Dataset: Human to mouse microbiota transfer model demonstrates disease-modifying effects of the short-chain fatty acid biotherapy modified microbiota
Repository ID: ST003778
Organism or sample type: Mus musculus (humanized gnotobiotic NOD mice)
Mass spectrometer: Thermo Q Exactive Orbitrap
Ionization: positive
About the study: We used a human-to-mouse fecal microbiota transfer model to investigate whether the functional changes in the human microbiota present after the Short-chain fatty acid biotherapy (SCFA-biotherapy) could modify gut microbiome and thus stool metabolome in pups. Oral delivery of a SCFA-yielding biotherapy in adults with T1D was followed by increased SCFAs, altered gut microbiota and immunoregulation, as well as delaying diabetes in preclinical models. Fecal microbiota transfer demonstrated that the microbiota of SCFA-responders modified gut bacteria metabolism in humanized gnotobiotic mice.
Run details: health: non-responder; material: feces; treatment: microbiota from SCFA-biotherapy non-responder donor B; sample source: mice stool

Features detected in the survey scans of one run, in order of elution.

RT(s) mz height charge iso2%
453 258.0797 1.2e6 - -
453 397.1972 1.1e6 - -
454 239.1396 3.9e6 1 -
454 245.1865 2.8e6 - -
454 524.3725 1.3e6 - -
455 387.2496 5.3e6 - -
455 238.0715 2.1e6 - -
455 453.8458 1.8e6 - -
456 400.1390 2.9e6 - -
456 395.0979 1.9e6 - -
456 424.1610 1.4e6 - -
456 165.0551 1.1e6 - -
456 86.2071 1.1e6 - -
457 496.3411 5.3e6 - -
457 701.4944 3.2e6 1 -
457 281.0921 2.6e6 - -
457 345.2138 2.3e6 - -
457 356.1707 2.1e6 - -
457 396.1290 1.9e6 - -
457 250.1920 1.7e6 - -
457 378.1186 1.6e6 - -
457 482.3611 1.5e6 - -
457 348.1450 1.5e6 - -
457 520.3408 1.3e6 - -
457 480.3091 1.1e6 - -
457 375.1555 1.0e6 - -
458 310.1289 4.8e6 - -
458 397.1132 4.5e6 1 -
458 243.0870 4.5e6 - -
458 370.1496 4.1e6 - -
458 340.1380 4.0e6 - -
458 354.1545 3.9e6 - -
458 322.1429 3.8e6 - -
458 302.3060 3.6e6 - -
458 450.1775 3.6e6 - -
458 282.1331 3.2e6 - -
458 364.1392 2.8e6 - -
458 219.0870 2.7e6 - -
458 287.1400 2.7e6 - -
458 280.1174 2.7e6 - -
458 323.1238 2.5e6 - -
458 410.3270 2.4e6 - -
458 350.1241 2.4e6 - -
458 316.1389 2.2e6 - -
458 366.1552 2.1e6 - -
458 372.1661 1.9e6 - -
458 408.1662 1.8e6 - -
458 305.1500 1.8e6 - -
458 301.1189 1.8e6 - -
458 225.0764 1.6e6 - -
458 307.1665 1.6e6 - -
458 336.1443 1.6e6 - -
458 651.3608 1.5e6 - -
458 312.1933 1.5e6 - -
458 622.3155 1.3e6 - -
458 379.1028 1.3e6 - -
458 327.1053 1.3e6 - -
458 183.0658 1.2e6 - -
458 306.0978 1.1e6 - -
458 272.1255 1.1e6 - -
458 514.2425 1.0e6 - -
458 393.1667 1.0e6 - -
459 168.1137 5.2e6 - -
459 326.1585 5.0e6 - -
459 302.2086 4.3e6 - -
459 266.1248 4.2e6 - -
459 338.1361 4.2e6 - -
459 593.3335 4.1e6 - -
459 326.2696 3.9e6 - -
459 248.1142 3.8e6 - -
459 344.1844 3.7e6 - -
459 206.1183 3.6e6 - -
459 341.1701 3.4e6 - -
459 430.3166 3.4e6 - -
459 298.0974 3.3e6 - -
459 323.1599 3.3e6 - -
459 337.1760 3.1e6 - -
459 310.0912 3.1e6 - -
459 428.3006 3.0e6 1 -
459 336.2530 2.9e6 - -
459 374.2460 2.9e6 - -
459 296.1489 2.9e6 - -
459 224.1286 2.8e6 - -
459 196.1341 2.8e6 - -
459 309.1438 2.8e6 - -
459 362.1237 2.7e6 - -
459 361.1401 2.6e6 - -
459 330.2648 2.5e6 - -
459 200.1399 2.5e6 - -
459 366.1306 2.5e6 - -
459 300.1432 2.5e6 - -
459 322.1278 2.4e6 - -
459 306.1342 2.4e6 - -
459 208.0977 2.3e6 - -
459 384.1648 2.2e6 - -
459 293.1500 2.2e6 - -
459 452.3125 2.2e6 - -
459 307.1294 2.1e6 - -
459 333.1454 2.1e6 - -
459 363.1555 2.0e6 - -
459 188.1288 2.0e6 - -
459 208.1340 2.0e6 - -
459 246.1131 2.0e6 - -
459 283.1288 1.9e6 - -
459 260.2591 1.9e6 - -
459 395.1822 1.9e6 - -
459 352.1881 1.8e6 - -
459 299.1602 1.7e6 - -
459 332.2193 1.7e6 - -
459 290.1393 1.6e6 - -
459 369.1669 1.6e6 - -
459 276.1232 1.6e6 - -
459 338.1604 1.6e6 - -
459 396.1661 1.6e6 - -
459 282.1822 1.6e6 - -
459 265.1555 1.5e6 - -
459 302.1600 1.5e6 - -
459 285.1254 1.5e6 - -
459 192.1026 1.5e6 - -
459 378.1554 1.5e6 - -
459 280.1551 1.5e6 - -
459 347.1608 1.5e6 - -
459 468.1872 1.4e6 - -
459 435.1772 1.4e6 - -
459 268.1304 1.4e6 - -
459 336.1927 1.4e6 - -
459 545.2921 1.4e6 - -
459 232.1549 1.4e6 - -
459 254.1509 1.3e6 - -
459 310.1651 1.3e6 - -
459 367.2237 1.3e6 - -
459 400.2703 1.2e6 - -
459 86.0968 1.2e6 - -
459 238.1443 1.2e6 - -
459 387.2253 1.2e6 - -
459 258.1457 1.1e6 - -
459 332.1993 1.0e6 - -
460 359.2298 4.9e6 1 -
460 184.1087 4.7e6 - -
460 268.1181 4.6e6 - -
460 288.1923 3.5e6 - -
460 172.0973 3.5e6 - -
460 541.2687 3.5e6 1 -
460 263.1396 3.4e6 - -
460 210.1132 3.4e6 - -
460 279.1352 3.3e6 - -
460 153.0663 3.2e6 - -
460 334.2386 3.1e6 - -
460 254.1392 3.1e6 - -
460 321.2178 3.0e6 - -
460 443.1614 2.9e6 - -
460 300.1928 2.7e6 - -
460 220.0977 2.7e6 - -
460 379.1504 2.7e6 - -
460 262.1078 2.7e6 - -
460 308.1124 2.6e6 - -
460 287.1970 2.4e6 - -
460 329.1142 2.4e6 - -
460 304.1880 2.3e6 - -
460 243.0983 2.3e6 - -
460 269.1499 2.2e6 - -
460 286.1283 2.2e6 - -
460 278.1393 2.2e6 - -
460 325.1766 2.2e6 - -
460 321.1445 2.2e6 - -
460 237.0872 2.1e6 - -
460 365.1712 2.1e6 - -
460 484.3024 2.1e6 - -
460 209.0927 2.1e6 - -
460 250.1442 2.0e6 - -
460 350.2082 1.9e6 - -
460 296.1340 1.9e6 - -
460 273.1224 1.9e6 - -
460 178.0869 1.9e6 - -
460 358.1495 1.8e6 - -
460 434.2575 1.8e6 - -
460 444.2135 1.8e6 - -
460 479.2138 1.8e6 - -
460 308.1489 1.8e6 - -
460 304.1188 1.7e6 - -
460 198.1133 1.7e6 - -
460 140.0709 1.7e6 - -
460 277.1187 1.6e6 - -
460 334.1289 1.6e6 - -
460 242.1396 1.6e6 - -
460 466.2918 1.6e6 - -
460 275.1612 1.5e6 - -
460 212.1286 1.5e6 - -
460 317.1509 1.4e6 - -
460 132.1023 1.4e6 - -
460 266.1392 1.4e6 - -
460 392.2133 1.4e6 - -
460 326.2085 1.4e6 - -
460 276.0877 1.2e6 - -
460 318.3009 1.2e6 - -
460 291.1335 1.2e6 - -
460 270.1463 1.2e6 - -
460 302.1039 1.0e6 - -
460 327.1546 4.6e6 - -
460 264.1236 2.2e6 - -
